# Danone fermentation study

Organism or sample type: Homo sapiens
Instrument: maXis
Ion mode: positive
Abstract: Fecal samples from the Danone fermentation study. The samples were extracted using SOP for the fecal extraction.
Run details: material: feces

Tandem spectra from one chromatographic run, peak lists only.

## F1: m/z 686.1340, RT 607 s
Product m/z | Abund [%]
686.130 | 100
684.474 | 17
621.422 | 17
683.441 | 14
447.293 | 13
683.545 | 13
496.333 | 13
229.144 | 11
81.034 | 11
679.456 | 11
186.124 | 10
603.403 | 9
403.243 | 9
503.328 | 9
273.190 | 8
561.361 | 8
684.546 | 8
667.794 | 8
305.863 | 7
402.237 | 7
117.087 | 7
679.147 | 7

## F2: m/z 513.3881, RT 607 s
Product m/z | Abund [%]
513.388 | 100
142.938 | 80
147.040 | 51
160.950 | 17
438.924 | 14
479.440 | 13
124.107 | 10
467.124 | 10
124.943 | 10
89.061 | 9
470.331 | 9
219.212 | 8
365.147 | 8
173.135 | 8
283.172 | 8
481.340 | 8
511.342 | 8
175.951 | 8
177.099 | 8
257.854 | 8
343.995 | 8
475.311 | 8

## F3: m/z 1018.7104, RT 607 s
Product m/z | Abund [%]
1018.708 | 100
1016.737 | 13
1016.228 | 13
989.697 | 6
1015.205 | 6
1016.176 | 6
1015.000 | 5
737.505 | 4
994.673 | 4
1015.730 | 4
563.382 | 4
87.043 | 4
677.450 | 4
991.208 | 4
871.508 | 3
989.567 | 3
1015.998 | 3
389.245 | 3
990.147 | 3
505.403 | 3
853.589 | 3
951.194 | 3

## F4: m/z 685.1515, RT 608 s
Product m/z | Abund [%]
117.092 | 100
685.158 | 95
683.530 | 71
677.451 | 70
244.170 | 69
467.316 | 65
286.859 | 64
157.105 | 59
505.322 | 59
186.125 | 58
99.081 | 55
367.147 | 52
175.137 | 51
401.259 | 50
681.474 | 50
267.183 | 47
447.295 | 46
545.373 | 46
337.101 | 43
383.258 | 43
682.523 | 43
389.251 | 42

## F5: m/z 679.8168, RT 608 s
Product m/z | Abund [%]
365.136 | 100
337.107 | 39
677.405 | 19
366.138 | 19
677.129 | 15
338.108 | 7
117.090 | 6
676.775 | 5
367.143 | 3
513.393 | 3

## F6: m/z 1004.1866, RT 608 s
Product m/z | Abund [%]
1004.192 | 100
981.190 | 23
1001.716 | 21
1002.676 | 21
1002.202 | 19
981.687 | 14
273.190 | 14
117.088 | 13
1001.209 | 12
796.554 | 9
1001.617 | 9
157.127 | 8
365.131 | 8
175.129 | 8
99.082 | 8
980.720 | 7
1000.724 | 7
233.173 | 7
337.103 | 7
287.185 | 7
101.098 | 6
969.662 | 6

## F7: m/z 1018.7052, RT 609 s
Product m/z | Abund [%]
1018.705 | 100
1016.734 | 17
1016.226 | 14
1015.713 | 10
1015.222 | 5
87.043 | 4
679.458 | 3
990.182 | 2
215.148 | 2
371.239 | 2
157.123 | 2
680.466 | 2
911.647 | 2
621.432 | 2
175.135 | 2
995.693 | 2
853.592 | 2
1016.363 | 2
387.233 | 1
447.294 | 1
389.249 | 1
973.546 | 1

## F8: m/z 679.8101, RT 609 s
Product m/z | Abund [%]
365.135 | 100
337.103 | 49
366.139 | 26
677.405 | 15
338.106 | 9
676.789 | 8
677.120 | 7
117.090 | 6
447.295 | 4
186.125 | 3

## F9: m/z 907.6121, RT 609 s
Product m/z | Abund [%]
907.616 | 100
905.629 | 22
905.136 | 20
739.567 | 19
903.635 | 16
905.689 | 14
904.651 | 10
885.113 | 10
99.081 | 10
738.550 | 10
906.108 | 9
903.125 | 8
101.070 | 7
884.611 | 7
157.125 | 7
157.105 | 7
629.415 | 6
599.483 | 5
864.538 | 5
885.614 | 5
502.312 | 5
904.958 | 5

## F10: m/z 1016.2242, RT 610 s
Product m/z | Abund [%]
1016.224 | 100
87.043 | 23
737.505 | 20
911.616 | 20
853.573 | 20
679.450 | 16
117.092 | 15
564.380 | 14
995.187 | 13
1013.748 | 13
99.079 | 12
563.346 | 11
1014.243 | 11
680.480 | 10
796.539 | 10
81.030 | 9
157.125 | 9
969.682 | 8
599.639 | 8
505.288 | 8
966.201 | 8
445.275 | 8

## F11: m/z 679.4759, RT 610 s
Product m/z | Abund [%]
365.135 | 100
337.103 | 47
366.140 | 16
677.121 | 13
677.405 | 12
676.796 | 10
338.104 | 9
677.460 | 8
117.090 | 5
367.144 | 4
467.317 | 3

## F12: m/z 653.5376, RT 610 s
Product m/z | Abund [%]
337.104 | 100
338.108 | 21
653.529 | 15

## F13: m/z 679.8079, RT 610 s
Product m/z | Abund [%]
365.135 | 100
337.104 | 59
366.138 | 24
677.414 | 21
676.781 | 14
677.120 | 14
338.108 | 12
81.033 | 10
117.091 | 9
267.176 | 8
175.132 | 8
186.126 | 5
244.166 | 5
306.205 | 5
677.793 | 5
409.263 | 5
157.122 | 4
115.074 | 4
631.406 | 4
247.825 | 4
305.875 | 4
233.175 | 4

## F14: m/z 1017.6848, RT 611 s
Product m/z | Abund [%]
1017.685 | 100
1015.199 | 26
1015.715 | 23
117.092 | 8
447.291 | 7
1013.750 | 7
679.455 | 7
87.042 | 6
854.599 | 6
175.133 | 5
203.126 | 5
853.585 | 5
795.537 | 5
995.167 | 5
994.680 | 5
737.496 | 4
996.183 | 4
621.431 | 4
457.284 | 4
505.325 | 4
186.122 | 4
622.413 | 4

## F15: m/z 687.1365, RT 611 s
Product m/z | Abund [%]
687.136 | 100
685.152 | 7
685.481 | 6
685.441 | 6
325.218 | 4
679.467 | 4
99.080 | 4
186.125 | 3
305.871 | 3
117.090 | 3
684.806 | 3
467.310 | 3
233.173 | 3
87.044 | 3
267.179 | 3
563.377 | 3
684.469 | 3
505.333 | 3
81.031 | 3
447.296 | 3
273.188 | 3
157.124 | 2

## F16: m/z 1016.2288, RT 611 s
Product m/z | Abund [%]
1016.216 | 100
853.587 | 24
679.462 | 20
995.163 | 16
995.684 | 15
117.092 | 14
795.540 | 12
796.549 | 12
81.032 | 11
994.671 | 11
371.243 | 11
87.042 | 10
1014.698 | 10
99.080 | 10
737.501 | 10
677.438 | 9
203.131 | 9
970.667 | 7
911.623 | 7
969.659 | 7
738.507 | 7
1012.728 | 7

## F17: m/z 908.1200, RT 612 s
Product m/z | Abund [%]
908.118 | 100
905.634 | 26
905.141 | 19
738.564 | 13
906.147 | 11
701.506 | 8
904.644 | 7
157.122 | 6
906.620 | 6
885.107 | 6
905.572 | 6
87.041 | 6
884.616 | 6
885.607 | 5
101.069 | 5
487.299 | 5
739.562 | 4
858.604 | 4
903.601 | 4
904.907 | 4
905.384 | 4
906.100 | 4

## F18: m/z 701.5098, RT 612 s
Product m/z | Abund [%]
701.507 | 100
419.252 | 28
698.950 | 26
698.456 | 25
699.557 | 18
698.572 | 17
699.485 | 17
420.262 | 14
699.978 | 14
365.144 | 11
185.113 | 7
327.228 | 5
391.245 | 5
655.432 | 5
385.231 | 5
403.250 | 5
337.112 | 4
389.234 | 4
617.413 | 4
687.489 | 4
699.660 | 4
377.334 | 4

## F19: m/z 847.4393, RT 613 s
Product m/z | Abund [%]
679.529 | 100
680.533 | 48
844.580 | 23
844.059 | 23
845.086 | 22
681.534 | 17
843.564 | 14
845.586 | 9
682.548 | 7
847.433 | 6
843.632 | 5
87.042 | 5
843.919 | 4
679.440 | 4
805.527 | 4
821.053 | 4
826.581 | 3
317.171 | 3
157.031 | 3
243.157 | 3
353.237 | 3
779.576 | 3

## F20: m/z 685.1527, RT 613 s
Product m/z | Abund [%]
117.092 | 100
267.177 | 94
389.250 | 93
621.421 | 89
447.296 | 88
325.225 | 82
186.122 | 82
409.269 | 80
679.465 | 74
685.155 | 73
99.082 | 69
305.872 | 69
306.207 | 63
467.307 | 61
215.149 | 60
81.032 | 60
563.378 | 59
438.289 | 57
87.044 | 54
505.336 | 53
175.135 | 49
496.334 | 47

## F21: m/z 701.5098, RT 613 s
Product m/z | Abund [%]
701.511 | 100
419.255 | 31
698.453 | 20
698.958 | 17
699.475 | 13
420.256 | 9
365.141 | 8
699.967 | 7
699.566 | 6
697.538 | 5
327.227 | 5
698.563 | 5
699.879 | 4
448.809 | 3
403.249 | 3
421.262 | 3
406.784 | 3
339.183 | 3
385.239 | 3
511.403 | 3
621.420 | 3
699.813 | 3

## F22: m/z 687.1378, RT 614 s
Product m/z | Abund [%]
687.139 | 100
685.438 | 43
685.149 | 5
679.463 | 3
117.091 | 3
81.031 | 3
438.288 | 3
505.338 | 3
305.871 | 3
244.167 | 2
496.333 | 2
267.177 | 2
447.294 | 2
247.829 | 2
621.418 | 2
389.252 | 2
87.044 | 2
175.132 | 2
186.124 | 2
325.220 | 2
684.477 | 2
302.208 | 2

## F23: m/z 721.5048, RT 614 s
Product m/z | Abund [%]
685.438 | 100
675.494 | 79
676.500 | 34
419.254 | 25
721.510 | 22
663.452 | 16
686.435 | 11
495.269 | 11
677.498 | 11
301.210 | 7
607.392 | 7
608.393 | 6
551.330 | 5
664.455 | 5
420.256 | 5
383.139 | 4
87.043 | 4
552.327 | 4
719.980 | 4

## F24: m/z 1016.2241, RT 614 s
Product m/z | Abund [%]
1016.224 | 100
795.548 | 29
737.506 | 28
87.045 | 23
621.416 | 22
117.092 | 21
679.459 | 18
563.380 | 18
680.463 | 18
995.179 | 17
853.601 | 15
994.675 | 14
175.133 | 13
995.686 | 13
99.080 | 13
447.296 | 13
564.381 | 12
911.633 | 12
505.331 | 12
854.593 | 11
1013.235 | 11
203.127 | 10

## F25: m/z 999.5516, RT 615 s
Product m/z | Abund [%]
337.105 | 100
338.108 | 21
685.439 | 18
686.439 | 8

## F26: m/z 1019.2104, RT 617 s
Product m/z | Abund [%]
1019.211 | 100
1017.688 | 15
1016.731 | 13
1016.226 | 10
1017.232 | 6
1015.705 | 3
621.420 | 3
1015.213 | 3
679.461 | 2
911.617 | 2
737.504 | 2
505.335 | 2
87.044 | 2
795.545 | 2
853.586 | 1
447.294 | 1
796.547 | 1
389.253 | 1
995.180 | 1
563.377 | 1
995.687 | 1
969.669 | 1

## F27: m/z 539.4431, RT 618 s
Product m/z | Abund [%]
539.445 | 100
227.139 | 29
282.283 | 13
537.251 | 10
299.302 | 6
536.999 | 6
193.131 | 5
537.482 | 5
536.638 | 5
283.277 | 5
537.353 | 4
478.204 | 4
521.593 | 4
412.393 | 4
537.581 | 4
284.295 | 4
281.296 | 4
537.533 | 4
327.024 | 4
312.309 | 3
523.537 | 3
87.047 | 3

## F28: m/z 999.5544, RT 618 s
Product m/z | Abund [%]
337.105 | 100
685.439 | 19
338.108 | 17
686.442 | 4

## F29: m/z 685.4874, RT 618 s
Product m/z | Abund [%]
679.468 | 100
117.091 | 89
305.873 | 84
389.253 | 82
447.292 | 78
267.177 | 78
247.830 | 76
438.289 | 71
99.081 | 71
621.420 | 71
563.377 | 65
244.166 | 61
505.336 | 58
409.266 | 57
186.124 | 54
273.187 | 54
344.906 | 52
233.175 | 52
215.143 | 51
325.221 | 51
175.134 | 49
496.329 | 45

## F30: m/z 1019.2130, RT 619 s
Product m/z | Abund [%]
1019.212 | 100
1016.733 | 11
1016.231 | 10
1017.689 | 9
1017.233 | 5
679.461 | 3
795.544 | 2
737.506 | 2
1015.706 | 2
853.586 | 2
1015.208 | 2
621.417 | 2
563.379 | 2
911.626 | 2
447.295 | 2
912.630 | 1
796.551 | 1
680.463 | 1
117.091 | 1
505.337 | 1
994.681 | 1
389.252 | 1

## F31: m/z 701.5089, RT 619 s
Product m/z | Abund [%]
701.509 | 100
419.257 | 38
698.459 | 29
698.949 | 20
699.974 | 14
699.470 | 12
420.251 | 9
365.135 | 9
417.256 | 7
698.526 | 5
389.229 | 5
390.237 | 5
679.492 | 4
115.076 | 4
698.556 | 4
387.240 | 4
327.225 | 4
561.362 | 3
401.243 | 3
699.533 | 3
631.545 | 3
187.147 | 3

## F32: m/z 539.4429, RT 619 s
Product m/z | Abund [%]
539.445 | 100
282.279 | 41
227.143 | 19
537.623 | 18
536.611 | 14
283.281 | 12
537.538 | 10
537.491 | 9
537.355 | 9
537.251 | 7
226.952 | 6
139.113 | 5
442.999 | 5
409.141 | 5
477.182 | 5
142.931 | 4
317.164 | 4
227.110 | 4
536.785 | 4
84.088 | 4
299.310 | 4
536.196 | 4

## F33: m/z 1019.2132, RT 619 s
Product m/z | Abund [%]
1019.209 | 100
1016.731 | 12
1016.232 | 10
1017.684 | 10
1017.233 | 9
1015.712 | 2
853.586 | 2
911.624 | 2
1015.215 | 1
737.505 | 1
795.547 | 1
563.375 | 1
447.290 | 1
622.426 | 1
995.171 | 1
621.411 | 1
175.131 | 1
679.465 | 1
738.504 | 1
1016.643 | 1
796.556 | 1
389.247 | 1

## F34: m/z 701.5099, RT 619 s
Product m/z | Abund [%]
701.511 | 100
698.454 | 28
419.253 | 25
699.457 | 22
699.985 | 21
698.960 | 20
365.134 | 13
420.256 | 9
389.228 | 9
417.264 | 8
117.092 | 8
699.549 | 7
505.335 | 7
698.553 | 5
621.419 | 5
663.493 | 5
273.180 | 4
697.160 | 4
325.216 | 4
467.818 | 4
327.227 | 4
342.726 | 4

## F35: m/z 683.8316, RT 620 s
Product m/z | Abund [%]
447.295 | 100
679.463 | 77
505.339 | 69
389.249 | 64
117.092 | 63
563.380 | 56
496.331 | 55
467.307 | 53
438.290 | 52
621.418 | 49
409.269 | 48
244.166 | 45
99.081 | 42
380.247 | 40
680.469 | 40
267.179 | 37
186.124 | 36
366.142 | 36
325.221 | 36
247.832 | 32
305.872 | 32
157.123 | 32

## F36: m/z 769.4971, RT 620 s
Product m/z | Abund [%]
701.509 | 100
769.496 | 74
702.517 | 65
101.070 | 55
419.251 | 42
765.591 | 22
703.523 | 18
630.540 | 18
766.529 | 17
767.647 | 17
767.727 | 17
767.592 | 15
767.526 | 14
420.251 | 10
766.652 | 10
680.542 | 10
378.457 | 9
117.092 | 9
159.143 | 9
638.774 | 9
704.521 | 8
727.514 | 8

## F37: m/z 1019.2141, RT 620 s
Product m/z | Abund [%]
1019.211 | 100
1016.737 | 15
1016.229 | 12
1017.233 | 9
1017.684 | 8
679.456 | 3
1015.722 | 3
737.501 | 2
621.422 | 2
795.542 | 2
505.333 | 2
1015.203 | 2
853.587 | 2
447.295 | 1
563.374 | 1
911.626 | 1
796.547 | 1
738.514 | 1
1017.094 | 1
99.079 | 1
389.248 | 1
622.425 | 1

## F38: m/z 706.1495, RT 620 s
Product m/z | Abund [%]
365.136 | 100
706.150 | 46
686.806 | 27
687.478 | 22
687.135 | 19
366.139 | 18
704.160 | 13
704.474 | 12
702.511 | 10
703.543 | 9
687.795 | 8
679.458 | 6
704.545 | 5
703.810 | 5
247.153 | 4
704.584 | 4
337.103 | 4
175.134 | 4
420.277 | 3
445.275 | 3
117.088 | 3
466.302 | 3

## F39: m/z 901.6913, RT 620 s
Product m/z | Abund [%]
901.700 | 100
899.628 | 31
899.951 | 16
283.261 | 13
898.677 | 12
900.120 | 10
897.710 | 6
897.965 | 6
897.670 | 6
899.124 | 6
899.281 | 5
613.414 | 5
701.504 | 5
898.319 | 5
614.411 | 5
742.516 | 5
702.523 | 5
899.687 | 5
595.331 | 4
898.947 | 4
878.583 | 4
626.501 | 4

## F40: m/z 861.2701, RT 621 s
Product m/z | Abund [%]
861.264 | 100
857.673 | 64
858.672 | 44
859.281 | 18
858.611 | 18
859.633 | 17
467.316 | 12
233.178 | 10
496.337 | 10
737.508 | 9
857.574 | 8
858.833 | 7
447.302 | 7
804.903 | 7
857.913 | 7
858.538 | 7
583.388 | 7
858.089 | 6
679.472 | 6
480.343 | 5
853.594 | 5
803.540 | 5

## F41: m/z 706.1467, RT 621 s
Product m/z | Abund [%]
365.138 | 100
706.150 | 64
687.138 | 19
366.142 | 19
686.807 | 18
687.479 | 13
702.512 | 12
704.478 | 12
687.813 | 8
704.158 | 7
703.523 | 6
367.145 | 5
703.824 | 5
704.546 | 4
157.108 | 4
81.032 | 4
315.211 | 3

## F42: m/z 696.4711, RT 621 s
Product m/z | Abund [%]
696.473 | 100
693.562 | 50
385.236 | 39
694.573 | 36
694.486 | 35
419.259 | 21
389.256 | 19
693.483 | 16
87.044 | 15
266.151 | 14
233.178 | 12
345.240 | 12
417.256 | 12
387.247 | 11
175.130 | 11
99.079 | 11
185.119 | 11
337.108 | 11
429.285 | 10
574.381 | 10
117.092 | 10
693.214 | 10

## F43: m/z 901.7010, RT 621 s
Product m/z | Abund [%]
901.698 | 100
899.626 | 24
899.956 | 22
897.731 | 10
283.261 | 9
899.140 | 9
284.272 | 9
897.973 | 9
898.672 | 9
897.689 | 8
365.139 | 8
900.161 | 8
613.395 | 7
861.265 | 5
898.940 | 5
197.120 | 5
496.326 | 4
897.638 | 4
898.302 | 4
766.498 | 3
899.283 | 3
560.525 | 3

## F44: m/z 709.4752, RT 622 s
Product m/z | Abund [%]
365.137 | 100
706.149 | 47
706.487 | 47
705.815 | 34
687.136 | 30
366.140 | 22
686.804 | 22
687.471 | 18
706.817 | 18
707.150 | 15
687.807 | 15
705.483 | 13
707.490 | 12
707.570 | 11
706.570 | 10
705.572 | 6
707.819 | 5
707.400 | 4
709.468 | 4

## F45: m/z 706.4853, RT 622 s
Product m/z | Abund [%]
365.137 | 100
706.482 | 60
687.137 | 30
686.804 | 23
366.140 | 21
687.473 | 15
704.497 | 12
704.150 | 12
687.809 | 7
704.831 | 7
703.823 | 7
87.044 | 6
117.092 | 5
419.261 | 5
447.298 | 4
325.216 | 4
244.165 | 4
267.177 | 4
703.505 | 4
704.558 | 4
703.575 | 4
698.827 | 3

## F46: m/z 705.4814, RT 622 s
Product m/z | Abund [%]
365.137 | 100
705.476 | 44
686.809 | 22
687.136 | 21
366.141 | 19
702.510 | 13
687.475 | 11
703.524 | 10
117.094 | 8
419.261 | 7
258.165 | 6
417.263 | 6
387.236 | 6
496.317 | 5
81.032 | 5
175.138 | 4
679.461 | 4
233.181 | 4
214.141 | 4
701.534 | 4
101.071 | 4
526.365 | 4

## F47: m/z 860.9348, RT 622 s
Product m/z | Abund [%]
857.672 | 100
860.930 | 89
858.670 | 60
859.284 | 17
803.214 | 9
858.930 | 9
496.832 | 8
524.347 | 7
157.125 | 7
737.511 | 7
447.290 | 7
117.090 | 7
581.414 | 7
466.304 | 6
857.506 | 6
583.401 | 6
795.550 | 6
803.557 | 6
233.176 | 5
859.091 | 5
796.549 | 5
858.083 | 5

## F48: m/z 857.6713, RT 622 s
Product m/z | Abund [%]
857.666 | 100
853.601 | 11
467.312 | 10
854.595 | 9
583.396 | 9
101.098 | 8
525.356 | 8
283.262 | 7
409.269 | 7
87.045 | 7
525.851 | 7
855.646 | 6
855.591 | 6
438.808 | 6
854.552 | 6
157.106 | 6
687.461 | 5
802.889 | 5
81.032 | 5
175.138 | 5
853.718 | 5
856.105 | 5

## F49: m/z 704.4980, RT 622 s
Product m/z | Abund [%]
365.136 | 100
419.256 | 21
686.805 | 19
701.513 | 17
366.142 | 17
702.523 | 13
704.496 | 12
247.830 | 7
687.471 | 7
417.259 | 7
117.093 | 7
87.043 | 6
337.106 | 6
247.160 | 6
687.134 | 6
700.984 | 5
621.412 | 5
563.382 | 5
702.160 | 5
421.957 | 5
387.230 | 5
420.257 | 4

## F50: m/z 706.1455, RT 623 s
Product m/z | Abund [%]
706.146 | 100
365.135 | 93
686.804 | 25
704.490 | 22
687.138 | 16
366.141 | 16
704.153 | 15
687.472 | 13
703.827 | 11
419.254 | 10
87.044 | 9
703.512 | 6
117.092 | 6
244.168 | 5
704.081 | 5
81.031 | 4
525.350 | 4
115.074 | 4
703.593 | 4
603.400 | 3
438.285 | 3
702.498 | 3

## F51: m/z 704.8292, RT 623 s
Product m/z | Abund [%]
365.135 | 100
366.140 | 22
419.256 | 20
87.043 | 11
701.513 | 10
702.512 | 9
101.095 | 9
175.135 | 8
687.148 | 7
686.808 | 7
704.824 | 6
117.086 | 6
677.453 | 5
417.251 | 5
679.470 | 4
244.170 | 4
390.258 | 4
701.777 | 4
286.860 | 4
687.479 | 4
420.258 | 4
554.374 | 4

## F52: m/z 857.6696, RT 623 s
Product m/z | Abund [%]
857.669 | 100
853.592 | 15
737.506 | 9
854.725 | 9
99.079 | 7
795.552 | 7
612.421 | 7
802.862 | 6
438.289 | 6
855.652 | 6
496.327 | 6
525.365 | 6
554.377 | 6
853.722 | 5
157.126 | 5
283.270 | 5
854.560 | 5
284.265 | 5
687.464 | 5
855.550 | 5
87.041 | 5
380.748 | 5

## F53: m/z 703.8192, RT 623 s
Product m/z | Abund [%]
365.137 | 100
419.252 | 30
701.533 | 24
366.140 | 15
701.403 | 10
703.823 | 10
503.316 | 10
117.089 | 10
417.265 | 9
215.145 | 9
447.289 | 8
687.137 | 8
701.634 | 8
409.271 | 8
699.974 | 8
563.376 | 8
621.424 | 8
700.461 | 8
99.083 | 7
186.124 | 7
296.191 | 7
679.462 | 7

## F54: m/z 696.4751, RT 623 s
Product m/z | Abund [%]
696.468 | 100
693.554 | 52
694.562 | 42
385.238 | 31
416.317 | 30
87.045 | 27
117.090 | 27
341.289 | 22
389.255 | 17
693.484 | 16
694.483 | 16
496.329 | 14
694.810 | 14
243.157 | 13
525.849 | 13
467.308 | 12
510.345 | 11
351.233 | 11
313.195 | 10
409.269 | 10
386.247 | 10
387.013 | 10

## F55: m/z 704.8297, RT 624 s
Product m/z | Abund [%]
365.136 | 100
419.250 | 23
686.799 | 13
366.137 | 12
704.832 | 10
496.336 | 10
702.500 | 10
701.535 | 9
117.087 | 7
420.255 | 7
621.412 | 7
699.827 | 6
87.043 | 6
175.133 | 6
687.138 | 6
563.371 | 6
101.070 | 5
702.145 | 5
679.448 | 5
703.165 | 5
101.095 | 5
438.280 | 5

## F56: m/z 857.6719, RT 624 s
Product m/z | Abund [%]
857.668 | 100
853.589 | 8
855.647 | 6
612.411 | 6
101.096 | 5
854.559 | 5
554.872 | 5
699.490 | 4
283.267 | 4
467.309 | 4
853.734 | 4
186.126 | 3
583.396 | 3
853.654 | 3
554.368 | 3
853.532 | 3
803.210 | 3
87.046 | 3
437.279 | 3
337.103 | 3
267.187 | 3
409.267 | 3

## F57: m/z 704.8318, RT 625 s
Product m/z | Abund [%]
365.134 | 100
366.139 | 19
704.838 | 18
419.257 | 14
447.291 | 13
687.133 | 9
87.043 | 9
115.077 | 8
679.455 | 7
467.309 | 6
686.803 | 6
505.344 | 6
701.535 | 6
701.503 | 6
702.526 | 6
215.145 | 5
699.159 | 5
305.874 | 5
703.004 | 5
387.235 | 5
448.305 | 5

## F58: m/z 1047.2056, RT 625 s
Product m/z | Abund [%]
1047.207 | 100
1044.731 | 21
1045.240 | 15
87.045 | 12
1044.227 | 10
1024.189 | 5
737.500 | 4
1024.687 | 4
1023.695 | 4
687.133 | 4
1019.709 | 4
289.879 | 3
1044.488 | 3
622.424 | 3
533.326 | 3
1043.238 | 3
389.250 | 3
592.377 | 3
941.714 | 3
1045.504 | 3
853.606 | 3
1039.409 | 2

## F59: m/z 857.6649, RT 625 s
Product m/z | Abund [%]
857.667 | 100
467.310 | 9
496.326 | 8
283.260 | 7
854.574 | 5
505.341 | 5
525.344 | 4
117.090 | 4
855.710 | 4
853.585 | 4
853.723 | 4
855.597 | 4
313.192 | 4
87.044 | 3
383.259 | 3
447.285 | 3
583.390 | 3
233.174 | 3
699.961 | 3
728.996 | 3
89.058 | 3
438.292 | 3

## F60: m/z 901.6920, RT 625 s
Product m/z | Abund [%]
901.694 | 100
899.967 | 23
899.624 | 16
898.681 | 8
899.692 | 7
87.044 | 6
899.283 | 6
898.972 | 6
897.695 | 6
899.135 | 5
897.738 | 5
559.521 | 5
284.276 | 4
878.582 | 4
898.305 | 4
123.039 | 4
898.623 | 4
641.437 | 3
276.194 | 3
841.927 | 3
879.075 | 3
560.527 | 3

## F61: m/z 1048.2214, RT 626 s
Product m/z | Abund [%]
1046.705 | 100
1048.223 | 97
1044.723 | 18
1045.241 | 14
1045.736 | 11
87.043 | 10
1046.240 | 9
1044.216 | 9
1024.210 | 6
1023.690 | 5
1024.694 | 4
738.497 | 4
737.497 | 3
1018.709 | 3

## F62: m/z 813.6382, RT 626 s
Product m/z | Abund [%]
813.643 | 100
811.566 | 9
809.616 | 8
284.264 | 7
337.102 | 5
810.618 | 5
87.043 | 5
742.526 | 4
810.706 | 4
701.509 | 4
809.543 | 4
283.271 | 4
809.689 | 4
810.335 | 4
429.244 | 3
810.947 | 3
811.780 | 3
812.052 | 3
811.816 | 3
387.251 | 3
653.388 | 3
733.822 | 3

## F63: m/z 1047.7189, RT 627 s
Product m/z | Abund [%]
1047.720 | 100
1044.726 | 16
1045.238 | 14
1044.226 | 12
1045.743 | 10
87.043 | 6
1024.207 | 5
1024.715 | 4
429.280 | 3
1023.698 | 3
795.551 | 3
853.581 | 3
970.685 | 2
545.384 | 2
911.608 | 2
175.134 | 2
1043.982 | 2
1046.073 | 2
854.590 | 2
951.681 | 2
203.127 | 2
1040.909 | 2
